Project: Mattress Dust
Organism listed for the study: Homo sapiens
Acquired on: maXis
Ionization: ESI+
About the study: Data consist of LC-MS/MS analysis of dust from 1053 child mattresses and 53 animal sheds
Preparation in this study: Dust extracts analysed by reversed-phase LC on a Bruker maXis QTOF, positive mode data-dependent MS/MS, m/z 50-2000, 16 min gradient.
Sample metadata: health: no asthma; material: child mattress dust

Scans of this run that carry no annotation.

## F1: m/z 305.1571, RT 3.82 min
m/z: 123.0434 147.0433 151.0389 152.0411 173.0578 207.0649 305.1568
abundance: 11 7 17 4 5 6 100

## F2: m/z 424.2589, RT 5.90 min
m/z: 119.0596 168.1387 169.1406 186.1487 187.1522 195.0912 196.0955 212.1169 424.2578
abundance: 7 24 4 44 4 51 6 20 100

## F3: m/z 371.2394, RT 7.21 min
m/z: 211.2017 254.2464 268.2628 269.2654 270.2703 371.2380
abundance: 4 9 100 21 3 10

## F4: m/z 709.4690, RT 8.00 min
m/z: 184.0720 709.4691
abundance: 3 100

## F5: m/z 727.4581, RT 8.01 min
m/z: 726.4419 727.4584
abundance: 2 100

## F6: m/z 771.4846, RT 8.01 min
m/z: 399.2661 771.4857
abundance: 3 100

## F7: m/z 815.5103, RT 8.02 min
m/z: 815.5123
abundance: 100

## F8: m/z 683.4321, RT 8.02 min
m/z: 681.4173 683.4335
abundance: 3 100

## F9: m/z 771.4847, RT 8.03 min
m/z: 399.2710 771.4857
abundance: 5 100

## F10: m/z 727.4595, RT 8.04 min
m/z: 350.3018 727.4584
abundance: 2 100

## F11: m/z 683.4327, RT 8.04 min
m/z: 683.4329
abundance: 100

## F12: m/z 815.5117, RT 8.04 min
m/z: 814.5004 815.5118
abundance: 3 100

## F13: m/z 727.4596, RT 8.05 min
m/z: 726.4534 727.4597 727.7206
abundance: 2 100 2

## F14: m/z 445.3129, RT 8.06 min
m/z: 283.2620 284.2658 445.3129
abundance: 18 3 100

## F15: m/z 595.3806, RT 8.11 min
m/z: 199.0906 595.3804
abundance: 3 100

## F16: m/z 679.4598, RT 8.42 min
m/z: 679.4595
abundance: 100

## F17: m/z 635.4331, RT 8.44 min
m/z: 635.4335
abundance: 100

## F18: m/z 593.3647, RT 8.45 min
m/z: 591.4075 593.3688
abundance: 100 24

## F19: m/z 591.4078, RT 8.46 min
m/z: 591.4075
abundance: 100

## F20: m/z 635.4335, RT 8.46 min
m/z: 552.3491 635.4338
abundance: 4 100

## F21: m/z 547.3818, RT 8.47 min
m/z: 184.0749 547.3813
abundance: 2 100

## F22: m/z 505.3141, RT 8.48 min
m/z: 503.3547 505.3127
abundance: 100 97

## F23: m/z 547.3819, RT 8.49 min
m/z: 547.3815
abundance: 100

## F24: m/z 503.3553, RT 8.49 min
m/z: 503.3564
abundance: 100

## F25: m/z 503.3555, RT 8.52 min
m/z: 503.3543
abundance: 100

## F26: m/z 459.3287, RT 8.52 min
m/z: 283.2615 459.3286
abundance: 2 100

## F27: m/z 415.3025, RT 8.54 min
m/z: 283.2625 284.2649 297.2781 298.2804 415.3027
abundance: 86 26 12 4 100

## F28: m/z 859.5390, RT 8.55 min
m/z: 859.5396
abundance: 100

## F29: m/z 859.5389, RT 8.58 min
m/z: 443.1982 565.2410 859.5378
abundance: 2 2 100

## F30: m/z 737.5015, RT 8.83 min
m/z: 419.2789 737.5019
abundance: 1 100

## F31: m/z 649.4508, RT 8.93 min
m/z: 133.0860 147.0804 165.0908 177.1116 209.1163 221.1389 261.2211 262.2223 265.1586 287.2332 305.2481 306.2473 349.2719 631.4449 649.4496
abundance: 10 3 3 6 4 2 19 3 2 3 18 5 4 5 100

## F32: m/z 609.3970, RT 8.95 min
m/z: 171.0643 243.1178 331.1715 509.2701 605.4202 606.4280 607.4327 607.8889 609.3979
abundance: 1 1 1 1 1 6 3 1 100

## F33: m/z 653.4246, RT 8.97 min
m/z: 650.4530 651.4094 651.9129 653.4243
abundance: 4 9 8 100

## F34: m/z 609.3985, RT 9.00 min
m/z: 509.2737 606.4290 607.3837 607.8871 609.3983
abundance: 1 2 13 8 100

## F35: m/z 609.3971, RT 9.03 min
m/z: 243.1206 509.2716 606.4326 607.3857 607.8851 609.3975
abundance: 1 1 3 23 14 100

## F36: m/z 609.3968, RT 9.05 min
m/z: 509.2705 606.4304 607.3821 607.8862 609.3968
abundance: 2 2 13 5 100

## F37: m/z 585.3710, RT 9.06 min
m/z: 144.0768 188.1037 201.1137 305.2427 311.2983 585.3708
abundance: 4 5 7 4 9 100

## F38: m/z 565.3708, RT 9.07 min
m/z: 171.0608 199.0934 425.2121 465.2404 466.2462 562.3972 563.3578 563.8603 565.3705
abundance: 1 1 1 2 1 1 38 23 100

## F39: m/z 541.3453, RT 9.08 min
m/z: 133.0850 144.0753 166.0895 177.1131 221.1369 261.2202 289.1606 297.2413 333.1912 375.1981 377.2151 541.3441
abundance: 2 2 2 2 1 1 1 1 1 2 2 100

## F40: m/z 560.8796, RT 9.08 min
m/z: 121.0642 133.0864 144.0756 166.0902 209.1171 261.2197 262.2203 305.2457 315.1772 377.2104 403.2285
abundance: 65 100 54 37 50 70 35 79 42 45 60
